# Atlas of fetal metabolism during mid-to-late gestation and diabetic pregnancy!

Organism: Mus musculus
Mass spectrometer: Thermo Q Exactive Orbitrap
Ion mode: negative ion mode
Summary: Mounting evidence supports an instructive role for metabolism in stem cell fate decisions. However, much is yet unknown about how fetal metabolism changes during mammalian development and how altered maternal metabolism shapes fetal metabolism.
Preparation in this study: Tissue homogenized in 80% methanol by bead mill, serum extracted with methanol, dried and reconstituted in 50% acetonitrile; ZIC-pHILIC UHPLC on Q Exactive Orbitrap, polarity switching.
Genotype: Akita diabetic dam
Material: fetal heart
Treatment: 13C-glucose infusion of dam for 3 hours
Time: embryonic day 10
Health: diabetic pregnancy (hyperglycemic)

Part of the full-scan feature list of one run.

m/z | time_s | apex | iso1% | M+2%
139.9746 | 977 | 1.2e6 | - | -
95.9846 | 977 | 1.0e6 | - | -
236.8612 | 977 | 8.2e5 | - | -
342.8257 | 977 | 7.7e5 | - | -
276.8540 | 977 | 7.4e5 | - | -
448.7902 | 977 | 6.6e5 | 7 | 26
382.8185 | 977 | 5.3e5 | - | -
128.9960 | 977 | 5.0e5 | - | -
320.8438 | 977 | 4.8e5 | - | -
282.8880 | 977 | 4.2e5 | - | -
216.9156 | 977 | 4.1e5 | - | -
146.9854 | 983 | 6.7e5 | - | -
106.9928 | 987 | 4.3e5 | - | -
94.9796 | 1004 | 1.5e6 | - | -
94.9920 | 1033 | 5.5e5 | - | -
128.9960 | 1080 | 4.4e5 | - | -
128.9960 | 1094 | 4.2e5 | - | -
94.9920 | 1113 | 6.6e5 | - | -
128.9960 | 1156 | 4.3e5 | - | -
94.9920 | 1181 | 7.0e5 | - | -
128.9960 | 1185 | 4.1e5 | - | -
128.9960 | 1275 | 4.1e5 | - | -
94.9920 | 1286 | 7.3e5 | - | -
94.9920 | 1313 | 7.1e5 | - | -
94.9796 | 1369 | 1.9e6 | - | -
283.2648 | 1369 | 1.0e6 | 19 | 2
311.1693 | 1372 | 5.0e5 | 20 | 5
325.1847 | 1372 | 4.3e5 | 18 | 5
172.9574 | 1379 | 1.1e6 | - | -
94.9796 | 1406 | 2.3e6 | - | -
94.9795 | 1443 | 2.4e6 | - | -
135.9442 | 1446 | 3.9e5 | - | -
